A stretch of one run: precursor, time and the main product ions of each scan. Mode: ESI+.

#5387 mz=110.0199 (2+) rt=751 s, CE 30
(97.424, 100);(50.326, 14);(73.446, 14);(78.120, 14);(68.166, 13)

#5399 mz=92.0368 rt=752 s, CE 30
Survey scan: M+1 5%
(89.002, 100);(52.019, 78);(59.931, 26);(65.026, 9)

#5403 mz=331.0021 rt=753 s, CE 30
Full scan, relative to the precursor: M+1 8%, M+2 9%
(98.984, 100);(176.989, 16);(174.992, 9);(252.997, 7);(116.995, 3);(254.995, 3);(100.988, 3)

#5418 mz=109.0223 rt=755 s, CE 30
(69.120, 100);(97.425, 71);(55.011, 40);(69.117, 39);(50.113, 36);(82.438, 33)

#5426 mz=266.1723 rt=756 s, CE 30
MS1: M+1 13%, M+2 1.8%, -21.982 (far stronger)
(266.172, 100);(112.037, 9)

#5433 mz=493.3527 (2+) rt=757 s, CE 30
(117.091, 100);(89.060, 38);(175.133, 29);(133.086, 23);(736.502, 20);(678.464, 15);(794.550, 14);(620.423, 10);(233.174, 10);(99.081, 8);(101.060, 8);(115.076, 8);(737.503, 8);(87.044, 7)

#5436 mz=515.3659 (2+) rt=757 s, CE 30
(117.091, 100);(89.060, 47);(101.060, 35);(175.133, 32);(133.086, 28);(780.529, 21);(722.492, 20);(177.112, 13);(664.448, 12);(838.571, 12);(87.044, 11);(233.174, 10);(723.492, 9);(115.075, 9)

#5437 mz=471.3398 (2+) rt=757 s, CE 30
(117.091, 100);(175.133, 25);(89.060, 25);(692.479, 24);(133.086, 21);(634.435, 15);(750.524, 13);(454.329, 11);(115.075, 10);(233.175, 10);(327.202, 9);(87.044, 8);(193.050, 7);(99.080, 7)

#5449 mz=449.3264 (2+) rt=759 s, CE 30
(117.091, 100);(89.060, 35);(175.133, 28);(133.086, 21);(706.493, 17);(648.452, 17);(233.175, 13);(177.112, 12);(68.231, 12);(417.200, 12);(590.409, 10);(283.176, 10);(115.076, 10);(68.235, 10)

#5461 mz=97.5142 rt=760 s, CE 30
(72.938, 100);(56.943, 49);(68.083, 45);(90.948, 43);(87.004, 43);(55.935, 39);(68.079, 29);(70.066, 25);(55.055, 18);(88.873, 12);(57.935, 11)

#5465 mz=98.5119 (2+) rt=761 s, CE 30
(57.935, 100);(72.938, 87);(81.070, 82);(87.004, 63);(113.963, 48);(56.943, 47);(90.948, 37);(131.974, 28);(70.483, 17);(116.972, 14);(70.065, 14);(88.004, 13);(97.010, 13);(133.974, 12)

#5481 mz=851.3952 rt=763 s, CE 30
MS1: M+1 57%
(437.193, 100);(438.197, 15)

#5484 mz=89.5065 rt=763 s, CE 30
(87.004, 100);(72.938, 30);(77.999, 7);(67.997, 6);(55.935, 6);(88.004, 4);(74.998, 3);(71.941, 3);(84.003, 2);(71.930, 2)

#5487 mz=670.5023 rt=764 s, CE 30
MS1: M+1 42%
(256.300, 100);(257.303, 8);(60.081, 3)

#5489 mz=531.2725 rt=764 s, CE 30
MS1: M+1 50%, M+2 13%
(119.085, 100);(133.065, 12);(531.273, 6);(120.089, 4);(91.054, 3)

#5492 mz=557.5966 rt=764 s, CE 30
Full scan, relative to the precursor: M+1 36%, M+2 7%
(256.300, 100);(257.303, 8);(60.081, 2)

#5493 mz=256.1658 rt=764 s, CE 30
(60.081, 100);(57.071, 20);(71.086, 14);(85.101, 9)

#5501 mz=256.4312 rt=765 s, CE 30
(60.081, 100);(57.070, 22);(71.086, 13);(85.101, 8)

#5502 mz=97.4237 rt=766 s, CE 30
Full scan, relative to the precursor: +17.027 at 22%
(72.938, 100);(55.935, 68);(87.004, 39);(90.947, 31);(56.943, 24)

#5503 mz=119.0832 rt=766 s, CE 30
(68.817, 100);(97.427, 39);(97.422, 30);(61.242, 28);(64.711, 26);(55.979, 24)

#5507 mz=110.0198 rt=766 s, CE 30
(97.424, 100);(81.629, 14);(68.495, 13);(94.328, 12);(102.880, 11)

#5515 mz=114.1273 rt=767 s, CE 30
(97.422, 100);(97.428, 78);(55.573, 37)

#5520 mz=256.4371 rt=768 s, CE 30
(60.081, 100);(57.071, 20);(71.086, 13);(85.101, 8)

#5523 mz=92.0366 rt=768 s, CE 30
(89.002, 100);(52.019, 91);(59.931, 25);(65.027, 19)

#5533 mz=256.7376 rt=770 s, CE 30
(60.081, 100);(57.070, 18);(71.086, 14);(85.101, 7)

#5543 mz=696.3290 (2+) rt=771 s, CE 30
(163.039, 100);(207.065, 79);(133.086, 76);(591.150, 64);(206.058, 54);(193.049, 51);(110.036, 47);(117.091, 30);(149.024, 26);(177.112, 26);(385.092, 24);(237.076, 23);(184.044, 21);(101.060, 21)

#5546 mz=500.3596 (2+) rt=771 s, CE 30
(117.091, 100);(175.133, 30);(89.060, 30);(133.086, 22);(750.518, 18);(808.558, 14);(692.477, 14);(101.060, 10);(233.175, 8);(751.525, 8);(634.436, 8);(115.075, 7);(99.080, 7);(327.201, 7)

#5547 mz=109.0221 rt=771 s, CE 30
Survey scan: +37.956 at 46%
(57.993, 100);(63.791, 86);(73.943, 83);(102.262, 80);(51.409, 79);(76.366, 73);(51.785, 73)

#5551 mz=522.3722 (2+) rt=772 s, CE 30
(117.091, 100);(175.133, 30);(89.060, 29);(133.086, 25);(736.506, 22);(794.544, 19);(852.593, 12);(678.463, 11);(101.060, 9);(87.044, 9);(233.174, 9);(115.075, 8);(371.227, 8);(437.194, 8)

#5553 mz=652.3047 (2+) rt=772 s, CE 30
(163.039, 100);(207.065, 74);(133.086, 59);(206.057, 52);(110.036, 44);(193.049, 42);(591.150, 38);(117.091, 24);(237.076, 22);(184.044, 22);(385.092, 22);(553.773, 21);(177.112, 20);(101.060, 19)

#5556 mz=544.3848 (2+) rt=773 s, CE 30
(101.060, 100);(117.091, 77);(89.060, 35);(175.133, 30);(102.063, 29);(133.086, 25);(780.530, 15);(838.575, 14);(177.112, 13);(527.368, 12);(87.044, 12);(722.490, 10);(115.075, 10);(233.174, 10)

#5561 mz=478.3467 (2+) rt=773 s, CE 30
(117.091, 100);(175.133, 32);(89.060, 22);(706.495, 18);(764.539, 14);(648.448, 13);(233.175, 13);(133.086, 12);(99.080, 9);(115.076, 9);(283.176, 8);(707.495, 7);(87.044, 6);(590.409, 6)

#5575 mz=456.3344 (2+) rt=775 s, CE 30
(117.091, 100);(175.133, 32);(101.060, 23);(133.086, 19);(89.060, 18);(662.463, 18);(720.508, 12);(604.427, 12);(233.175, 12);(87.044, 11);(115.075, 11);(239.149, 11);(102.063, 8);(297.190, 7)

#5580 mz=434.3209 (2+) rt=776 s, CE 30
(117.091, 100);(175.133, 38);(119.086, 37);(120.089, 28);(89.060, 22);(254.211, 16);(233.175, 16);(676.484, 15);(618.445, 15);(417.219, 12);(135.081, 12);(87.044, 10);(195.123, 10);(99.080, 9)

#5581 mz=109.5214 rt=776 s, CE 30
(69.089, 100);(69.085, 97);(86.866, 49);(91.023, 49)

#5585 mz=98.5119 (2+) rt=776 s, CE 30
(57.935, 100);(72.938, 96);(113.964, 58);(81.070, 55);(56.943, 53);(87.004, 47);(90.948, 45);(98.512, 25);(131.974, 22);(97.009, 22);(115.964, 18);(55.935, 17);(88.004, 15);(79.054, 14)

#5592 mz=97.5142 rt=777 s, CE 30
(72.938, 100);(56.943, 52);(90.947, 41);(87.004, 40);(55.935, 34);(81.070, 8)

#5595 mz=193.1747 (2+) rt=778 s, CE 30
(84.081, 100);(170.172, 100);(57.071, 29);(170.674, 22);(71.086, 11);(86.097, 10);(190.685, 6);(85.084, 5);(179.178, 5);(85.101, 4);(154.123, 4);(149.023, 3);(92.078, 3);(241.227, 3)

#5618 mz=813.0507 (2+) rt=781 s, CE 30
(357.279, 100);(411.198, 40);(429.209, 29);(358.282, 24);(447.220, 20);(803.490, 12);(412.202, 9);(821.502, 8);(785.480, 8);(409.182, 7);(430.212, 6);(804.496, 6);(465.230, 5);(448.223, 5)

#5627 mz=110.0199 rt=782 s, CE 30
(52.004, 100);(72.680, 99);(79.988, 95);(69.211, 87)

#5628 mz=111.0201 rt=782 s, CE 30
(68.148, 100);(97.427, 36);(68.152, 35);(97.421, 28);(97.327, 20);(70.595, 17)

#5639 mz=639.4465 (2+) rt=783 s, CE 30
(117.091, 100);(89.060, 62);(133.086, 44);(175.133, 41);(101.060, 25);(110.036, 23);(193.049, 23);(177.112, 22);(970.655, 17);(912.611, 17);(115.075, 16);(237.076, 15);(206.058, 14);(149.024, 13)

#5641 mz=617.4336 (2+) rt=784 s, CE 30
(101.060, 100);(117.091, 79);(89.060, 37);(175.133, 32);(133.086, 30);(87.044, 18);(926.628, 18);(193.050, 15);(868.582, 12);(110.036, 12);(251.092, 12);(115.075, 12);(984.669, 12);(177.112, 11)

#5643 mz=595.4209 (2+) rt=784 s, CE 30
(117.091, 100);(175.133, 35);(89.060, 34);(133.086, 26);(882.600, 18);(940.640, 17);(824.557, 15);(87.044, 15);(101.060, 14);(115.075, 13);(237.076, 11);(233.175, 10);(177.112, 9);(193.049, 8)

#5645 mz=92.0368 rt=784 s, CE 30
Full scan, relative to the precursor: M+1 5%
(89.002, 100);(52.019, 58);(59.931, 33);(90.001, 13)

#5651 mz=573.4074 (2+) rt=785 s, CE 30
(117.091, 100);(175.133, 38);(89.060, 30);(838.572, 22);(896.615, 19);(133.086, 18);(780.530, 18);(101.060, 17);(233.175, 14);(87.044, 13);(115.075, 10);(722.491, 10);(954.658, 8);(256.263, 8)

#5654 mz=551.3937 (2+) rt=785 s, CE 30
(117.091, 100);(175.133, 35);(89.060, 23);(133.086, 20);(794.545, 19);(852.588, 18);(736.506, 16);(101.060, 13);(233.174, 13);(115.075, 11);(910.629, 10);(678.464, 10);(87.044, 9);(795.552, 7)

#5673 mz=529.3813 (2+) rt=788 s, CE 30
(117.091, 100);(175.133, 36);(89.060, 31);(256.263, 22);(133.086, 20);(750.520, 18);(808.561, 18);(87.044, 15);(233.174, 14);(115.075, 10);(866.603, 9);(692.476, 8);(101.060, 8);(327.201, 8)

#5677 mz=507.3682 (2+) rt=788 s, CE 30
(117.091, 100);(175.133, 41);(764.537, 23);(89.060, 20);(706.496, 19);(133.086, 16);(233.175, 13);(822.578, 13);(648.451, 12);(115.075, 12);(765.546, 11);(283.175, 9);(87.044, 9);(99.080, 8)

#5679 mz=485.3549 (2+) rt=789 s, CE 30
(117.091, 100);(175.133, 36);(720.511, 19);(89.060, 16);(662.469, 14);(133.086, 14);(233.175, 13);(313.274, 12);(115.075, 11);(778.550, 11);(87.044, 9);(445.203, 8);(721.516, 7);(663.471, 7)

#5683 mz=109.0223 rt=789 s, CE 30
(97.424, 100);(72.089, 19);(67.979, 17)

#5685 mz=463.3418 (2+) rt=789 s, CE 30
(117.091, 100);(175.133, 37);(676.483, 20);(89.060, 18);(233.175, 17);(734.524, 12);(618.441, 10);(115.075, 9);(133.086, 8);(87.044, 6);(99.080, 6);(177.113, 6);(677.490, 5);(195.123, 5)

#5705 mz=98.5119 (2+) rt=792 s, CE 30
(57.935, 100);(72.938, 85);(68.042, 44);(81.070, 42);(56.943, 40);(113.964, 31);(87.004, 28);(90.948, 26);(116.972, 22);(131.974, 19);(115.964, 14);(79.054, 11);(55.935, 11);(96.009, 10)

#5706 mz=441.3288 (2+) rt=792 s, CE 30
(117.091, 100);(175.133, 41);(233.175, 24);(87.044, 15);(89.060, 15);(632.458, 12);(133.086, 11);(291.217, 10);(690.501, 9);(99.080, 9);(115.075, 8);(772.620, 7);(574.417, 6);(633.461, 6)

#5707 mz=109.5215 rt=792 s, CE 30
(68.078, 100);(97.422, 42);(97.428, 38);(50.623, 20);(93.722, 19);(65.530, 18);(52.258, 17);(69.567, 17);(65.931, 16);(66.098, 14)

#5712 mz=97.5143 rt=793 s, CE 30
(72.938, 100);(56.943, 60);(90.948, 34);(55.935, 29);(87.004, 21);(79.055, 9)

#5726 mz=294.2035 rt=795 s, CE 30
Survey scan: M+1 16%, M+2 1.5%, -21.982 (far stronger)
(294.204, 100);(112.037, 6)

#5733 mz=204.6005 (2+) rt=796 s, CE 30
(113.964, 100);(131.974, 69);(72.938, 32);(154.990, 29);(57.071, 18);(90.948, 12);(203.012, 12);(71.086, 11);(254.211, 10);(95.086, 7);(115.979, 7);(85.101, 6);(112.967, 6);(115.964, 5)

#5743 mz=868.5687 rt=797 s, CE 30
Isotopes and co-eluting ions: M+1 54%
(509.376, 100);(597.356, 80);(541.366, 24);(510.379, 20);(598.359, 18);(553.365, 10);(254.211, 7);(188.000, 7);(202.016, 6);(115.979, 6);(200.037, 6);(72.045, 5);(542.370, 5);(216.032, 5)

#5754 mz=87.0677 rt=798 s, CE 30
(70.129, 100);(73.269, 96);(67.790, 86);(76.173, 86);(80.504, 81)

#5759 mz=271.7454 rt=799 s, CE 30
(90.055, 100);(57.070, 5);(95.085, 3);(71.086, 3);(85.101, 2)

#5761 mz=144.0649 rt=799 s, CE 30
(121.966, 100);(62.930, 17);(103.956, 6);(86.096, 3);(90.940, 2)

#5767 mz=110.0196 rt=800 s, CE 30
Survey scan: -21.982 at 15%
(67.979, 100);(97.427, 52);(97.421, 29);(98.369, 14);(51.103, 14)

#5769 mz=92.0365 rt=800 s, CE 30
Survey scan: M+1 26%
(52.019, 100);(89.002, 68);(59.931, 13);(62.985, 11)

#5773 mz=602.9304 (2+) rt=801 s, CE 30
(117.091, 100);(89.060, 40);(175.133, 40);(133.086, 32);(101.060, 25);(87.044, 22);(896.620, 18);(115.075, 17);(233.176, 15);(838.570, 13);(332.160, 10);(193.050, 10);(954.653, 10);(177.112, 10)

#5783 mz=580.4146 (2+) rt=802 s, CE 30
(117.091, 100);(175.133, 38);(89.060, 30);(133.086, 22);(852.589, 19);(794.549, 17);(115.075, 17);(87.044, 14);(910.628, 13);(233.175, 12);(736.503, 12);(101.060, 11);(177.112, 8);(99.080, 6)

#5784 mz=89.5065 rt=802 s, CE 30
(87.004, 100);(72.938, 31);(55.935, 7);(88.004, 7);(77.999, 6);(74.998, 6);(84.003, 4);(71.941, 3);(57.936, 2);(71.930, 2)

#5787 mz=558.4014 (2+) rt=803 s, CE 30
(117.091, 100);(175.133, 42);(89.060, 26);(133.086, 22);(808.564, 21);(233.175, 15);(866.604, 15);(87.044, 14);(750.521, 13);(115.075, 10);(101.060, 9);(924.646, 9);(692.477, 8);(809.565, 7)

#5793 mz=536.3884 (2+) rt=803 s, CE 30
(117.091, 100);(175.133, 34);(89.060, 20);(764.536, 19);(822.576, 16);(706.494, 14);(233.174, 13);(133.086, 13);(87.044, 11);(115.075, 10);(880.621, 9);(299.062, 8);(101.059, 7);(99.080, 7)

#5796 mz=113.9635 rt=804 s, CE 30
(70.627, 100);(106.241, 80);(98.461, 77)

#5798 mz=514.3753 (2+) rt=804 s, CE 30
(117.091, 100);(175.133, 42);(89.060, 23);(778.552, 19);(720.508, 19);(233.175, 18);(133.086, 18);(87.044, 15);(115.075, 12);(836.595, 12);(662.467, 9);(101.060, 8);(99.080, 8);(779.558, 8)

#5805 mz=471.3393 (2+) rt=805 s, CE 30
(89.060, 100);(133.086, 56);(384.235, 36);(177.112, 18);(85.101, 18);(117.091, 17);(71.086, 17);(87.044, 14);(392.748, 13);(384.737, 11);(80.055, 10);(73.029, 9);(221.138, 9);(119.085, 8)

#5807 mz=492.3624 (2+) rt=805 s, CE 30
(117.091, 100);(175.133, 39);(89.060, 20);(734.525, 19);(233.175, 17);(676.484, 12);(133.086, 10);(115.075, 10);(792.568, 10);(87.044, 9);(291.217, 9);(99.080, 7);(97.426, 7);(195.123, 6)

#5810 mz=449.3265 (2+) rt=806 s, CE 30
(89.060, 100);(133.086, 56);(362.222, 40);(85.101, 23);(71.086, 22);(177.112, 17);(370.735, 16);(362.724, 15);(87.044, 12);(73.029, 11);(221.138, 9);(80.055, 9);(102.068, 7);(740.463, 7)

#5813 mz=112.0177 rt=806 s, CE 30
(67.977, 100);(97.422, 33);(97.428, 30);(79.745, 15);(102.846, 15);(61.474, 14);(61.215, 13);(83.517, 13)

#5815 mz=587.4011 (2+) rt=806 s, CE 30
(101.060, 100);(316.186, 98);(89.060, 13);(117.091, 11);(133.086, 9);(317.189, 8);(587.410, 6);(824.556, 5);(882.601, 5);(175.133, 5);(766.515, 4);(102.063, 4);(708.474, 4);(87.044, 3)

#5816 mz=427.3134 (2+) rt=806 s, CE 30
(89.060, 100);(340.209, 64);(133.086, 56);(71.086, 28);(85.101, 26);(340.711, 22);(177.112, 18);(348.722, 14);(696.437, 11);(221.138, 10);(87.044, 10);(73.029, 9);(102.067, 9);(80.055, 8)

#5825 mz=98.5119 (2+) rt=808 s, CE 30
(57.935, 100);(81.070, 80);(67.769, 75);(72.938, 63);(87.004, 40);(90.948, 36);(113.964, 36);(56.943, 35);(67.773, 32);(79.055, 20);(131.974, 16);(97.010, 16);(116.971, 14);(55.935, 13)

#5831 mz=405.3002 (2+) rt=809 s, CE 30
(89.060, 100);(318.196, 77);(133.086, 54);(85.101, 33);(71.086, 31);(57.070, 28);(318.698, 24);(177.112, 19);(652.414, 13);(221.138, 12);(87.044, 11);(73.029, 10);(80.055, 9);(68.061, 8)

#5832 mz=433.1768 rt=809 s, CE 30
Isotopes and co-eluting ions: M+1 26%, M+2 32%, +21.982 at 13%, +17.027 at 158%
(119.085, 100);(120.089, 4);(433.177, 4)

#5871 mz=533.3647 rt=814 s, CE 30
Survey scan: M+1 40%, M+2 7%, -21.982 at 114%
(533.365, 100);(59.050, 1)

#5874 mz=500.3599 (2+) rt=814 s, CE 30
(89.060, 100);(133.086, 50);(85.101, 28);(177.112, 23);(101.060, 21);(87.044, 21);(71.086, 20);(73.029, 20);(221.138, 19);(117.091, 14);(421.771, 13);(80.055, 12);(199.125, 12);(102.068, 12)

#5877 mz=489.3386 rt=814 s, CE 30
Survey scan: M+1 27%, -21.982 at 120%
(489.339, 100);(489.191, 1);(489.487, 1);(489.221, 1)

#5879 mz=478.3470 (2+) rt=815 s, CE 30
(89.060, 100);(133.086, 57);(85.101, 36);(71.086, 30);(177.112, 25);(391.243, 22);(87.044, 21);(73.029, 19);(221.138, 19);(399.757, 16);(102.068, 15);(80.055, 14);(299.730, 12);(124.080, 11)

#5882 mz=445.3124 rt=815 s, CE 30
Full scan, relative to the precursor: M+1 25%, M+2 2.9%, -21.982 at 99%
(445.313, 100);(445.184, 1);(445.443, 1)

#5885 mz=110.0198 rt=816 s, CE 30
(55.288, 100);(60.387, 97);(73.221, 93)

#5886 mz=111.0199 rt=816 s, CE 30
(68.491, 100);(97.422, 32);(97.427, 30);(93.808, 24);(98.707, 23);(68.443, 20);(82.940, 20);(53.446, 18)

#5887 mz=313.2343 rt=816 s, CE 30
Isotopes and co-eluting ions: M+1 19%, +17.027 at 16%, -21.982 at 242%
(313.235, 100);(57.070, 1)

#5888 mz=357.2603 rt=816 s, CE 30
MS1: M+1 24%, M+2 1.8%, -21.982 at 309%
(357.261, 100);(357.169, 1);(357.353, 1);(357.334, 1);(357.187, 1)

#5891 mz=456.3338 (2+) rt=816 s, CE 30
(89.060, 100);(133.086, 53);(85.101, 38);(71.086, 34);(369.230, 33);(177.112, 26);(87.044, 22);(73.029, 21);(221.138, 21);(102.068, 18);(243.152, 16);(199.125, 15);(377.743, 15);(80.055, 14)

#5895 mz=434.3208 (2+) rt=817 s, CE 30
(89.060, 100);(133.086, 56);(347.217, 42);(85.101, 42);(71.086, 39);(177.112, 27);(221.138, 25);(73.029, 22);(80.055, 21);(87.044, 20);(102.067, 15);(347.719, 14);(710.453, 12);(355.731, 11)

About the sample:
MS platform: Thermo Scientific Q Exactive Plus
